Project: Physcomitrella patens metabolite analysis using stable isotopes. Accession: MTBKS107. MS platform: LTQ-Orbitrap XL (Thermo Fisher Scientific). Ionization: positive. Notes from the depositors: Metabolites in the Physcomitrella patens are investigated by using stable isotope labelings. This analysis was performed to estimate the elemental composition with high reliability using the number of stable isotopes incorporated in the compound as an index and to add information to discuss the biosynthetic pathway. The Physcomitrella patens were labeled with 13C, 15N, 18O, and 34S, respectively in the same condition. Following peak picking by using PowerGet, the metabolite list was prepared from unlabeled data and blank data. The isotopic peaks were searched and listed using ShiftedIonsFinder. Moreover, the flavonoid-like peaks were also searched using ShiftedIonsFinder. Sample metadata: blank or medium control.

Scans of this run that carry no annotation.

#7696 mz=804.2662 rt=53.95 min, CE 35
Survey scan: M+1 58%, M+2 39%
[
• 249.129,16
• 251.002,6
• 265.171,6
• 267.038,14
• 281.183,100
• 297.071,12
• 298.940,5
• 325.076,11
• 341.041,25
• 355.095,46
• 369.798,6
• 370.996,30
• 429.046,76
• 444.891,53
• 502.956,85
• 505.506,7
• 518.820,18
• 565.682,7
• 591.246,32
• 626.149,6
• 661.464,7
• 728.988,5
• 739.374,9
• 740.498,54
• 757.521,6
• 785.560,23
• 786.780,17
• 788.253,15
]

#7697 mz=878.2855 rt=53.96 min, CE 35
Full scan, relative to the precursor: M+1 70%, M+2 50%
[
• 249.087,7
• 250.878,9
• 265.165,11
• 267.063,12
• 281.198,29
• 285.064,5
• 297.094,7
• 324.965,16
• 341.101,23
• 355.126,100
• 371.078,26
• 428.994,17
• 444.865,24
• 503.261,14
• 576.639,5
• 577.628,10
• 604.645,10
• 639.095,5
• 670.863,6
• 719.646,6
• 742.506,4
• 803.014,19
• 813.082,7
• 814.306,33
• 815.100,7
• 817.784,5
• 859.622,19
• 860.601,9
]

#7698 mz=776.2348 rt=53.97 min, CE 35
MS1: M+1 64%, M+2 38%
[
• 267.096,15
• 281.121,59
• 282.070,54
• 296.713,15
• 341.148,19
• 355.071,14
• 356.150,47
• 371.086,24
• 372.118,14
• 388.840,28
• 428.992,55
• 430.049,49
• 444.953,18
• 446.095,31
• 502.862,53
• 503.847,53
• 519.022,26
• 529.401,18
• 603.457,15
• 617.136,19
• 647.419,14
• 713.344,40
• 733.383,23
• 740.780,92
• 741.488,100
• 758.782,28
• 759.646,43
• 760.323,22
]

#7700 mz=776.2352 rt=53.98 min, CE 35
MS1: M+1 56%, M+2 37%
[
• 249.065,5
• 251.033,5
• 265.082,5
• 267.122,14
• 281.051,67
• 296.935,13
• 298.903,3
• 340.989,14
• 355.145,28
• 370.405,5
• 371.037,42
• 388.707,8
• 428.979,45
• 444.935,40
• 502.863,94
• 504.027,4
• 518.829,24
• 520.123,3
• 711.408,2
• 712.504,2
• 724.449,3
• 729.402,4
• 730.337,3
• 739.584,16
• 740.665,100
• 757.231,6
• 758.413,10
• 759.429,8
]

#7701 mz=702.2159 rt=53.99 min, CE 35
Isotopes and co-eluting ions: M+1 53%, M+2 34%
[
• 207.129,8
• 223.044,10
• 265.077,3
• 267.167,11
• 281.117,26
• 297.043,14
• 341.170,20
• 355.070,26
• 370.948,47
• 429.046,100
• 444.993,64
• 501.277,4
• 502.256,5
• 518.764,7
• 553.405,3
• 638.429,5
• 650.164,5
• 650.960,3
• 655.591,4
• 656.249,6
• 657.234,4
• 665.821,18
• 666.555,51
• 682.005,3
• 683.140,11
• 684.037,16
• 684.711,8
• 685.329,6
]

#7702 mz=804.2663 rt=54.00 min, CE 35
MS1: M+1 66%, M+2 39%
[
• 249.040,15
• 251.138,8
• 265.131,18
• 267.068,26
• 281.080,100
• 285.086,5
• 296.956,15
• 325.002,6
• 341.045,32
• 355.037,32
• 370.865,48
• 415.140,6
• 429.023,66
• 444.883,57
• 502.334,26
• 503.039,84
• 519.136,7
• 557.293,8
• 590.912,22
• 626.105,7
• 659.377,8
• 724.579,6
• 739.727,20
• 740.617,33
• 743.583,11
• 758.267,6
• 785.522,27
• 786.674,48
]

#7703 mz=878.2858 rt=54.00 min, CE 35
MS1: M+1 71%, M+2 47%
[
• 251.074,6
• 266.996,17
• 281.208,36
• 297.107,7
• 325.060,9
• 341.128,15
• 355.095,100
• 371.128,21
• 415.173,11
• 429.016,23
• 444.994,26
• 503.051,13
• 508.340,7
• 518.500,9
• 577.536,14
• 578.607,10
• 631.557,7
• 682.406,7
• 689.572,7
• 778.654,10
• 803.140,11
• 813.900,22
• 814.660,44
• 818.736,7
• 831.672,10
• 842.521,8
• 859.776,27
• 861.047,6
]

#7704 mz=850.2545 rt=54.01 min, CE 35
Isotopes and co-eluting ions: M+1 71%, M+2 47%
[
• 251.082,8
• 267.052,29
• 281.178,39
• 297.109,5
• 325.198,10
• 341.010,20
• 355.088,100
• 371.104,22
• 399.291,8
• 429.014,20
• 444.328,5
• 444.961,41
• 477.363,5
• 502.898,32
• 511.452,6
• 576.501,5
• 594.184,7
• 595.285,5
• 620.700,5
• 703.661,5
• 765.825,6
• 791.526,6
• 800.902,5
• 804.010,8
• 814.449,88
• 831.720,26
• 833.208,27
• 834.018,7
]

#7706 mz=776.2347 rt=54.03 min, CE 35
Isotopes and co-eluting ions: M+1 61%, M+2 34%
[
• 249.014,7
• 251.128,5
• 265.117,5
• 267.063,14
• 281.176,77
• 296.967,17
• 298.823,6
• 325.146,4
• 341.099,18
• 355.176,29
• 370.977,52
• 429.010,51
• 430.128,3
• 444.393,6
• 445.001,40
• 445.964,4
• 502.818,94
• 503.958,11
• 518.212,4
• 518.895,27
• 520.105,4
• 724.360,3
• 739.781,26
• 740.568,100
• 741.585,6
• 757.401,4
• 758.425,12
• 759.265,6
]

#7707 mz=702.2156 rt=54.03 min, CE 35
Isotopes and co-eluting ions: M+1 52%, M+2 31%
[
• 207.148,11
• 223.144,15
• 249.070,4
• 250.943,4
• 267.097,11
• 281.073,18
• 297.034,12
• 314.677,4
• 325.067,3
• 341.201,19
• 355.112,29
• 371.063,49
• 414.016,4
• 428.965,100
• 444.979,88
• 456.461,4
• 459.310,5
• 460.280,7
• 502.952,4
• 518.629,5
• 650.206,5
• 655.784,5
• 665.904,22
• 666.663,58
• 682.671,7
• 683.417,14
• 684.201,21
• 685.180,10
]

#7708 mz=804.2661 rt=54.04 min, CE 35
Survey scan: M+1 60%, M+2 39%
[
• 249.073,7
• 251.076,9
• 264.972,9
• 267.042,17
• 281.079,100
• 325.156,11
• 341.125,19
• 355.019,41
• 370.967,61
• 415.215,7
• 428.975,68
• 444.915,43
• 501.602,9
• 502.864,58
• 518.872,23
• 583.854,5
• 590.735,5
• 591.411,6
• 626.389,6
• 724.587,5
• 729.123,12
• 739.790,5
• 740.418,35
• 741.175,11
• 742.187,9
• 743.645,5
• 785.495,13
• 787.584,8
]

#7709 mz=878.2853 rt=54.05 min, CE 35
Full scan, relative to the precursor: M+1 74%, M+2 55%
[
• 248.883,8
• 251.034,5
• 267.030,19
• 281.171,31
• 325.162,5
• 341.109,27
• 355.100,100
• 371.042,26
• 425.313,4
• 429.092,29
• 444.987,18
• 502.857,8
• 518.954,5
• 577.773,4
• 578.545,11
• 731.983,5
• 745.414,4
• 762.211,5
• 803.304,15
• 813.315,10
• 814.340,29
• 815.148,4
• 817.467,4
• 819.313,5
• 820.681,5
• 835.764,4
• 860.029,17
• 860.897,6
]

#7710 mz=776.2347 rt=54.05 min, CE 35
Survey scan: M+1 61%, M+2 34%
[
• 251.114,9
• 267.204,14
• 281.156,59
• 282.298,18
• 341.146,18
• 342.073,6
• 355.034,10
• 356.246,13
• 370.987,17
• 372.019,21
• 397.002,6
• 415.014,7
• 429.137,30
• 430.005,36
• 445.128,16
• 446.021,8
• 502.927,29
• 503.905,54
• 519.792,18
• 521.348,10
• 713.237,11
• 717.668,17
• 731.385,10
• 740.515,6
• 741.542,100
• 758.656,14
• 759.620,15
• 760.768,15
]

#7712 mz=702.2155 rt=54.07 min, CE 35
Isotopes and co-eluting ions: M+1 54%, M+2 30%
[
• 207.176,9
• 223.175,15
• 249.022,2
• 265.136,3
• 267.064,7
• 281.091,17
• 296.985,16
• 341.095,12
• 355.113,30
• 370.931,49
• 429.018,80
• 444.943,100
• 459.166,4
• 462.542,4
• 501.259,3
• 518.855,7
• 637.300,4
• 639.431,5
• 649.824,3
• 650.663,7
• 655.474,3
• 657.413,2
• 664.963,2
• 665.806,10
• 666.557,69
• 682.916,10
• 684.069,7
• 685.165,6
]

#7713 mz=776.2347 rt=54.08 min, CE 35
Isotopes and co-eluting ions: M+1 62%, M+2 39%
[
• 249.241,9
• 250.988,9
• 265.314,7
• 267.052,21
• 281.173,80
• 287.275,8
• 297.050,11
• 325.177,12
• 339.150,8
• 341.128,32
• 355.180,35
• 371.030,42
• 399.259,8
• 428.881,56
• 445.056,42
• 502.996,100
• 518.797,22
• 601.564,11
• 627.137,7
• 631.665,8
• 713.311,7
• 730.220,7
• 731.668,11
• 740.163,60
• 740.867,34
• 757.418,25
• 758.530,22
• 759.556,19
]

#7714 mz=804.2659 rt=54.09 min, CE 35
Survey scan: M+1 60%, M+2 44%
[
• 249.029,24
• 265.033,6
• 267.159,9
• 281.169,100
• 297.082,10
• 298.876,6
• 325.146,19
• 341.136,24
• 355.029,36
• 371.043,40
• 428.992,59
• 445.041,32
• 502.934,77
• 518.650,22
• 547.651,6
• 591.534,6
• 615.210,7
• 715.487,7
• 718.595,6
• 740.240,26
• 741.088,10
• 742.628,8
• 743.838,8
• 744.922,11
• 759.822,6
• 785.436,17
• 786.715,16
• 788.358,8
]

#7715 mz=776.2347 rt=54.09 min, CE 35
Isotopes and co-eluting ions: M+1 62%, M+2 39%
[
• 267.170,14
• 281.170,70
• 282.252,41
• 297.070,16
• 341.074,22
• 342.056,20
• 355.228,25
• 356.281,15
• 370.962,28
• 372.002,20
• 397.312,22
• 429.075,26
• 430.051,42
• 445.055,21
• 446.086,24
• 502.942,54
• 503.917,64
• 519.751,20
• 695.259,10
• 702.358,10
• 713.302,18
• 718.771,11
• 740.483,14
• 741.311,100
• 741.984,46
• 758.538,10
• 759.568,48
• 760.599,20
]

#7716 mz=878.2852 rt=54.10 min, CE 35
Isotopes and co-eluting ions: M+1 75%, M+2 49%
[
• 251.144,6
• 267.135,14
• 281.143,22
• 297.041,5
• 355.142,100
• 371.129,17
• 428.929,24
• 444.902,23
• 461.451,5
• 502.557,13
• 503.283,10
• 576.268,10
• 577.278,7
• 578.414,11
• 581.551,6
• 592.627,6
• 603.921,8
• 619.634,5
• 675.596,7
• 705.484,5
• 803.326,15
• 814.529,49
• 817.738,8
• 833.994,8
• 845.542,5
• 847.506,5
• 850.667,6
• 859.769,19
]

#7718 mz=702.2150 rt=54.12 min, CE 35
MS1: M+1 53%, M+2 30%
[
• 207.203,9
• 223.187,12
• 249.136,3
• 267.021,10
• 281.103,19
• 296.922,15
• 341.163,12
• 355.137,26
• 370.425,5
• 371.034,48
• 428.998,81
• 430.030,2
• 444.917,100
• 459.186,3
• 501.308,3
• 518.928,7
• 537.473,3
• 639.278,3
• 650.452,7
• 657.233,2
• 665.321,6
• 665.923,5
• 666.565,70
• 667.443,3
• 682.262,3
• 683.100,5
• 684.007,6
• 685.100,5
]

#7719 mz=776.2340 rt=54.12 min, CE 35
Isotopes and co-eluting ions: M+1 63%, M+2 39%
[
• 249.234,8
• 251.068,11
• 265.269,13
• 267.128,20
• 281.151,100
• 296.950,19
• 325.084,7
• 341.122,36
• 355.128,23
• 371.126,48
• 388.159,8
• 397.319,11
• 428.923,54
• 445.021,56
• 502.305,13
• 502.964,100
• 518.762,27
• 520.604,9
• 560.507,14
• 656.581,7
• 673.621,11
• 675.732,13
• 713.487,12
• 739.611,15
• 740.470,68
• 757.478,25
• 758.591,27
• 759.609,43
]

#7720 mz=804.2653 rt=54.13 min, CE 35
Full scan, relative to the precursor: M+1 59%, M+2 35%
[
• 249.130,13
• 265.118,7
• 267.143,10
• 281.049,91
• 297.027,13
• 298.739,13
• 324.961,8
• 341.108,22
• 355.088,31
• 371.095,33
• 429.016,59
• 444.947,55
• 502.878,100
• 518.981,18
• 533.667,7
• 591.324,6
• 659.623,8
• 688.794,7
• 715.633,7
• 729.393,7
• 740.251,57
• 740.961,7
• 741.853,7
• 742.833,8
• 757.770,7
• 771.523,7
• 785.739,23
• 786.681,12
]

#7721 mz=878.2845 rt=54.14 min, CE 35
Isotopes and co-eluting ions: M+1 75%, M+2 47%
[
• 267.098,22
• 280.961,31
• 325.107,16
• 334.246,5
• 341.118,13
• 355.210,100
• 359.119,10
• 370.983,19
• 429.152,43
• 444.917,19
• 503.050,14
• 535.358,6
• 576.740,9
• 578.638,8
• 604.430,7
• 613.435,7
• 619.584,5
• 621.339,5
• 634.483,5
• 676.144,6
• 690.242,6
• 803.401,13
• 814.231,23
• 814.950,10
• 841.701,5
• 845.765,6
• 859.563,21
• 860.420,13
]

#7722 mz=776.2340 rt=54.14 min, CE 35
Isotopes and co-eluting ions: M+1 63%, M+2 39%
[
• 267.229,17
• 281.032,47
• 282.186,25
• 297.287,9
• 341.038,13
• 342.162,17
• 355.139,19
• 371.087,17
• 372.000,28
• 415.197,14
• 429.058,29
• 430.115,37
• 445.321,15
• 446.048,21
• 502.589,26
• 503.395,39
• 504.166,37
• 518.980,9
• 519.912,12
• 569.456,14
• 695.467,17
• 713.126,11
• 714.013,11
• 733.426,11
• 740.855,40
• 741.630,100
• 759.353,20
• 760.307,13
]

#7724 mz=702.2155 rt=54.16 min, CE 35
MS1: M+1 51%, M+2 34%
[
• 207.155,9
• 223.085,16
• 249.117,3
• 265.059,3
• 267.010,11
• 281.219,19
• 297.035,17
• 314.794,7
• 341.033,11
• 355.017,30
• 371.023,56
• 429.034,82
• 429.991,3
• 444.913,100
• 462.130,3
• 462.844,3
• 501.306,3
• 518.973,8
• 639.378,5
• 650.086,4
• 650.731,6
• 655.790,4
• 665.616,12
• 666.681,69
• 682.475,4
• 683.344,8
• 684.430,5
• 685.373,4
]

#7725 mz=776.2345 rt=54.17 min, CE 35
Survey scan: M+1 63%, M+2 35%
[
• 249.142,12
• 265.295,9
• 267.098,12
• 281.147,80
• 297.048,6
• 298.880,6
• 325.037,15
• 341.123,17
• 355.230,40
• 371.141,37
• 388.846,7
• 414.932,8
• 428.978,62
• 445.080,62
• 502.871,91
• 505.392,6
• 518.995,22
• 520.354,8
• 521.343,8
• 551.497,8
• 575.277,6
• 688.731,8
• 715.471,9
• 739.702,17
• 740.602,100
• 757.457,12
• 758.373,18
• 759.343,35
]

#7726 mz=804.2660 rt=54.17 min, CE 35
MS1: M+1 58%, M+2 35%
[
• 249.115,10
• 251.136,8
• 265.047,18
• 267.042,15
• 281.076,100
• 296.907,21
• 298.910,9
• 325.016,15
• 340.992,19
• 355.053,32
• 371.016,39
• 388.289,5
• 415.022,5
• 429.106,67
• 444.837,39
• 501.539,5
• 502.828,97
• 518.878,20
• 587.241,5
• 648.507,5
• 721.894,5
• 722.498,10
• 740.138,50
• 740.829,19
• 767.686,6
• 771.367,6
• 785.556,17
• 786.777,14
]

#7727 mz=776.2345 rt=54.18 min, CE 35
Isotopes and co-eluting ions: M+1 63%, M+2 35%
[
• 267.134,13
• 281.197,59
• 282.103,38
• 340.979,14
• 342.144,10
• 355.255,21
• 356.178,10
• 371.095,16
• 371.958,22
• 429.131,32
• 430.135,31
• 444.964,21
• 445.919,33
• 502.825,29
• 503.826,67
• 504.979,9
• 519.664,18
• 589.232,17
• 619.533,10
• 696.425,10
• 719.595,11
• 727.747,11
• 731.399,12
• 740.542,10
• 741.409,100
• 758.571,18
• 759.664,18
• 760.522,23
]

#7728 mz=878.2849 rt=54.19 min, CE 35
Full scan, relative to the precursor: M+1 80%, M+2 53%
[
• 251.101,7
• 267.006,7
• 281.116,30
• 297.160,8
• 306.002,7
• 325.043,6
• 341.153,11
• 355.098,100
• 371.016,35
• 388.771,5
• 428.899,13
• 445.025,14
• 502.835,30
• 509.461,5
• 558.376,4
• 575.600,12
• 576.493,4
• 577.787,4
• 578.461,9
• 604.498,5
• 734.603,10
• 803.451,10
• 814.179,31
• 814.871,25
• 833.610,5
• 859.461,6
• 860.498,8
• 861.463,6
]

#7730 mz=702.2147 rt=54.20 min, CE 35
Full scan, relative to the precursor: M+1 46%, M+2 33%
[
• 207.089,8
• 223.125,15
• 249.132,3
• 251.095,3
• 265.115,3
• 267.140,9
• 281.034,19
• 296.959,19
• 341.131,12
• 355.115,33
• 371.053,55
• 429.052,85
• 444.899,100
• 459.310,2
• 461.879,2
• 462.659,4
• 501.141,2
• 518.975,9
• 637.312,4
• 639.362,5
• 650.576,5
• 655.353,2
• 657.356,3
• 665.688,11
• 666.561,68
• 682.982,9
• 684.042,4
• 685.354,4
]

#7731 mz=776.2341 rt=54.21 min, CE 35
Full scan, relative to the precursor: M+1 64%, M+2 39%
[
• 249.055,7
• 265.099,16
• 267.135,10
• 281.056,76
• 296.996,18
• 298.867,8
• 341.115,24
• 355.182,44
• 371.071,54
• 397.342,8
• 415.115,10
• 429.073,55
• 445.021,43
• 502.953,100
• 519.129,16
• 521.199,7
• 645.408,6
• 685.462,6
• 712.049,6
• 713.528,7
• 715.564,9
• 717.625,6
• 731.564,9
• 739.602,17
• 740.552,90
• 757.652,25
• 758.841,17
• 759.511,26
]

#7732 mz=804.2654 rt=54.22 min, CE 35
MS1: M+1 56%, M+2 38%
[
• 249.090,6
• 265.160,17
• 267.072,17
• 281.111,100
• 284.794,7
• 321.659,7
• 325.134,6
• 341.101,28
• 354.912,31
• 370.952,47
• 388.336,10
• 415.237,6
• 429.118,46
• 445.163,26
• 502.484,11
• 503.116,69
• 518.726,15
• 546.069,6
• 613.672,7
• 699.383,7
• 729.329,6
• 740.466,44
• 741.402,9
• 746.236,6
• 759.581,7
• 784.971,10
• 785.630,18
• 786.735,15
]

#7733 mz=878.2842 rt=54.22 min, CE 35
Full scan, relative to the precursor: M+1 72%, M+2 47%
[
• 265.000,8
• 266.908,16
• 281.202,41
• 296.944,5
• 325.172,6
• 341.152,27
• 355.226,100
• 371.129,22
• 415.416,5
• 428.285,6
• 429.093,28
• 444.732,19
• 503.014,19
• 519.128,6
• 565.731,5
• 576.592,7
• 577.931,7
• 604.182,5
• 661.545,9
• 773.702,5
• 803.276,11
• 803.877,9
• 814.196,37
• 814.821,7
• 821.778,5
• 831.896,5
• 833.509,6
• 860.558,10
]

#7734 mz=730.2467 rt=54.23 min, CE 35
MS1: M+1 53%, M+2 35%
[
• 207.116,5
• 223.148,12
• 249.181,5
• 250.950,3
• 267.027,11
• 281.214,19
• 284.938,3
• 288.773,4
• 297.191,9
• 325.030,3
• 341.130,28
• 355.177,36
• 358.786,3
• 370.997,40
• 429.101,100
• 445.040,70
• 503.022,6
• 518.820,5
• 539.100,4
• 648.423,5
• 649.895,4
• 666.430,19
• 667.322,5
• 684.312,7
• 693.813,3
• 698.006,3
• 711.529,15
• 713.025,28
]

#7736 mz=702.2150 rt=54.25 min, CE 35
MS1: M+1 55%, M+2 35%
[
• 207.119,10
• 223.066,17
• 249.092,3
• 265.137,2
• 267.061,11
• 281.047,18
• 297.000,16
• 314.089,4
• 314.763,5
• 341.058,11
• 355.088,28
• 370.997,54
• 413.375,2
• 428.987,80
• 430.029,4
• 444.903,100
• 500.992,3
• 518.940,10
• 637.328,2
• 638.477,3
• 639.620,4
• 650.559,7
• 665.521,7
• 666.491,79
• 667.714,3
• 683.102,3
• 683.906,2
• 685.053,6
]

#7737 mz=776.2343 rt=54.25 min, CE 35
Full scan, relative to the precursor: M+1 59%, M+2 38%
[
• 267.142,14
• 281.093,85
• 297.057,13
• 341.132,21
• 355.151,41
• 371.113,50
• 397.283,12
• 415.238,12
• 429.012,58
• 444.885,35
• 502.403,12
• 503.015,100
• 504.862,8
• 518.369,8
• 518.991,9
• 544.710,7
• 589.452,7
• 701.419,9
• 713.391,11
• 724.397,8
• 729.622,11
• 730.448,11
• 740.010,35
• 740.614,57
• 757.591,15
• 758.382,11
• 759.539,33
• 776.229,13
]

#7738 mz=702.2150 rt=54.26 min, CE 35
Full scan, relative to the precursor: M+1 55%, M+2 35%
[
• 207.156,11
• 223.097,16
• 281.141,16
• 282.167,17
• 297.188,14
• 298.102,11
• 325.206,9
• 341.118,22
• 342.145,19
• 355.024,32
• 356.046,28
• 370.899,28
• 371.921,54
• 429.013,67
• 430.080,98
• 445.010,60
• 446.063,84
• 519.831,13
• 629.320,10
• 639.280,48
• 640.037,11
• 643.235,9
• 652.290,11
• 653.329,20
• 666.641,44
• 667.666,100
• 684.783,48
• 685.630,35
]

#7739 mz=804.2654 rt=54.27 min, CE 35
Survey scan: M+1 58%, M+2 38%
[
• 250.898,10
• 265.197,9
• 267.154,29
• 281.121,100
• 297.283,11
• 298.731,7
• 325.195,7
• 341.108,24
• 355.123,29
• 371.020,77
• 413.394,7
• 429.157,90
• 435.432,9
• 445.002,33
• 502.363,22
• 503.002,68
• 591.477,6
• 629.497,8
• 640.339,7
• 673.441,6
• 740.482,65
• 741.500,12
• 742.989,7
• 743.634,6
• 757.841,9
• 771.215,9
• 785.654,7
• 786.610,19
]

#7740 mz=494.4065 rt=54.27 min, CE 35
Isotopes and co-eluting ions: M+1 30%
[
• 151.101,25
• 169.033,3
• 183.040,3
• 192.937,5
• 235.099,4
• 253.127,12
• 267.088,4
• 295.029,3
• 315.187,5
• 332.386,8
• 333.147,9
• 378.382,7
• 394.656,2
• 397.008,5
• 402.806,2
• 420.173,100
• 431.334,5
• 434.226,3
• 449.126,62
• 457.905,3
• 458.862,6
• 462.817,3
• 475.473,7
• 476.332,10
• 477.183,10
]

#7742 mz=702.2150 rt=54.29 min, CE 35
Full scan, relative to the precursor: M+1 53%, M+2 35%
[
• 207.138,10
• 223.051,18
• 249.110,2
• 251.015,2
• 265.168,2
• 267.018,11
• 281.106,20
• 297.056,18
• 341.058,13
• 355.174,35
• 370.950,55
• 429.045,91
• 441.141,2
• 444.431,15
• 445.067,100
• 459.285,3
• 501.152,3
• 502.880,3
• 518.811,11
• 639.644,2
• 650.541,9
• 665.258,5
• 665.922,12
• 666.572,61
• 682.385,4
• 683.365,8
• 684.577,2
• 685.312,2
]

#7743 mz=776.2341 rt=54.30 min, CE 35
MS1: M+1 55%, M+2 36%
[
• 249.154,7
• 250.977,13
• 267.106,22
• 281.111,80
• 285.179,8
• 297.064,23
• 325.043,10
• 341.104,21
• 355.096,24
• 371.092,50
• 397.364,8
• 415.296,16
• 428.971,61
• 445.003,53
• 473.392,10
• 502.938,91
• 518.962,18
• 539.206,11
• 543.501,8
• 562.920,8
• 629.664,7
• 713.456,13
• 715.761,8
• 739.569,15
• 740.428,100
• 757.426,24
• 758.758,13
• 759.587,39
]

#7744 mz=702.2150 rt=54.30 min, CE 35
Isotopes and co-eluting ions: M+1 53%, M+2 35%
[
• 207.176,10
• 224.195,10
• 267.150,17
• 268.189,9
• 281.105,19
• 282.227,19
• 296.957,12
• 297.980,14
• 314.817,11
• 341.089,19
• 342.189,13
• 355.138,39
• 356.186,25
• 371.144,28
• 372.045,47
• 428.969,68
• 430.013,100
• 444.914,66
• 445.990,60
• 502.312,8
• 519.818,9
• 545.246,7
• 621.183,7
• 639.577,47
• 667.001,70
• 667.838,75
• 684.482,24
• 685.430,49
]

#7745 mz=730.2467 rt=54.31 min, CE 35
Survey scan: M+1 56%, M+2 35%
[
• 207.184,5
• 223.096,12
• 249.133,4
• 251.042,7
• 267.089,16
• 268.985,4
• 281.075,27
• 296.922,12
• 325.147,4
• 341.070,34
• 355.030,41
• 358.882,4
• 371.068,51
• 429.004,100
• 444.337,5
• 444.976,75
• 518.810,4
• 648.882,4
• 649.990,3
• 665.640,4
• 666.530,21
• 667.514,7
• 671.502,3
• 684.307,10
• 685.446,5
• 711.068,6
• 711.670,25
• 713.024,21
]

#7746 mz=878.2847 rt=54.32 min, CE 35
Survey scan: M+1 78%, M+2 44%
[
• 250.969,8
• 267.101,16
• 281.199,45
• 325.200,10
• 341.321,11
• 355.024,100
• 370.929,34
• 405.080,7
• 429.032,21
• 444.866,18
• 502.883,28
• 552.860,7
• 576.260,9
• 577.178,11
• 578.397,9
• 588.930,9
• 603.428,8
• 665.337,7
• 733.815,7
• 744.901,7
• 803.540,17
• 814.281,36
• 814.883,24
• 817.492,7
• 818.404,7
• 842.179,8
• 859.313,9
• 860.543,10
]

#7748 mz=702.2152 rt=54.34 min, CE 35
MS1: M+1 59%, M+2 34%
[
• 207.092,9
• 223.172,18
• 249.122,3
• 265.154,3
• 267.108,10
• 281.175,21
• 296.989,17
• 314.731,7
• 341.045,9
• 355.077,26
• 370.975,52
• 428.996,84
• 444.872,100
• 459.330,3
• 462.486,5
• 518.862,10
• 639.383,5
• 649.809,4
• 650.789,5
• 656.612,2
• 665.246,7
• 665.864,8
• 666.594,74
• 682.189,2
• 682.808,2
• 683.542,6
• 684.495,5
• 685.344,3
]

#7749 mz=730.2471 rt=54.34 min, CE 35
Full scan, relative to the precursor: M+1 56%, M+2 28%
[
• 207.118,4
• 223.074,12
• 251.110,3
• 265.325,4
• 267.040,16
• 281.159,18
• 297.081,9
• 341.127,22
• 355.176,29
• 371.048,31
• 429.003,100
• 445.003,69
• 497.416,3
• 503.068,5
• 518.967,6
• 600.589,3
• 647.320,3
• 648.821,3
• 650.473,3
• 655.412,3
• 665.721,6
• 666.562,18
• 667.580,6
• 671.656,3
• 694.092,4
• 711.430,16
• 712.504,8
• 713.156,16
]

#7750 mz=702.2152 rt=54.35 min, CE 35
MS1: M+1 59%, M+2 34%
[
• 223.073,15
• 249.244,7
• 281.087,14
• 297.053,8
• 298.042,9
• 341.143,13
• 342.003,17
• 355.219,25
• 356.141,23
• 370.813,28
• 371.989,28
• 429.078,50
• 430.026,82
• 445.356,39
• 446.083,39
• 503.254,13
• 511.314,10
• 621.666,14
• 639.045,37
• 639.677,21
• 651.067,7
• 652.982,6
• 653.668,7
• 666.445,40
• 667.492,100
• 683.837,15
• 684.562,13
• 685.174,47
]

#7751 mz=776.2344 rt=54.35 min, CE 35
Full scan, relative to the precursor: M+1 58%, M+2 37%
[
• 223.073,7
• 249.272,12
• 267.246,15
• 269.186,8
• 281.112,93
• 297.131,18
• 298.914,7
• 341.176,16
• 355.209,30
• 370.960,53
• 397.270,9
• 415.361,7
• 429.007,58
• 444.925,46
• 491.680,10
• 502.915,85
• 505.381,9
• 519.036,19
• 521.231,11
• 569.513,9
• 589.510,12
• 615.648,8
• 729.821,8
• 732.083,10
• 740.529,100
• 757.263,14
• 758.384,23
• 759.543,39
]

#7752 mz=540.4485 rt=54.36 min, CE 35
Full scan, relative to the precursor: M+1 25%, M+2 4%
[
• 327.348,100
• 477.209,3
• 495.250,2
• 522.200,3
• 523.093,35
]

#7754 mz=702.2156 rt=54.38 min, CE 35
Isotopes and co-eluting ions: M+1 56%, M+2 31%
[
• 207.084,9
• 223.086,13
• 249.060,4
• 267.096,10
• 281.071,16
• 296.995,17
• 341.070,11
• 355.079,27
• 371.057,51
• 429.028,83
• 444.938,100
• 459.256,8
• 462.134,3
• 518.796,7
• 626.278,3
• 637.361,3
• 639.473,4
• 649.751,3
• 650.585,6
• 655.055,3
• 656.157,3
• 657.301,3
• 665.572,11
• 666.526,67
• 682.755,4
• 683.565,5
• 684.475,5
• 685.365,3
]

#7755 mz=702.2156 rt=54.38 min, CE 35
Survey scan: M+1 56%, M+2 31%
[
• 207.165,11
• 223.021,20
• 281.026,16
• 315.299,11
• 340.957,13
• 341.985,16
• 355.157,28
• 356.107,22
• 370.920,35
• 372.017,49
• 429.089,100
• 430.111,98
• 444.456,10
• 445.061,69
• 446.047,79
• 520.129,10
• 615.481,10
• 621.612,10
• 639.427,54
• 651.395,10
• 653.429,16
• 657.218,13
• 665.916,19
• 666.798,48
• 667.594,56
• 683.992,15
• 685.031,59
• 685.723,15
]

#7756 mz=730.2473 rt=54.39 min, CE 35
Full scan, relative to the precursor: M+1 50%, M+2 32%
[
• 223.099,11
• 249.123,4
• 251.122,4
• 267.254,23
• 281.080,24
• 297.123,15
• 325.243,6
• 341.069,29
• 355.181,53
• 371.073,52
• 428.935,100
• 444.899,88
• 462.693,4
• 518.746,10
• 557.703,4
• 613.465,5
• 649.816,5
• 656.551,4
• 665.398,4
• 666.478,34
• 667.321,4
• 683.392,10
• 684.169,7
• 684.938,6
• 697.763,6
• 711.437,21
• 712.612,10
• 713.339,10
]
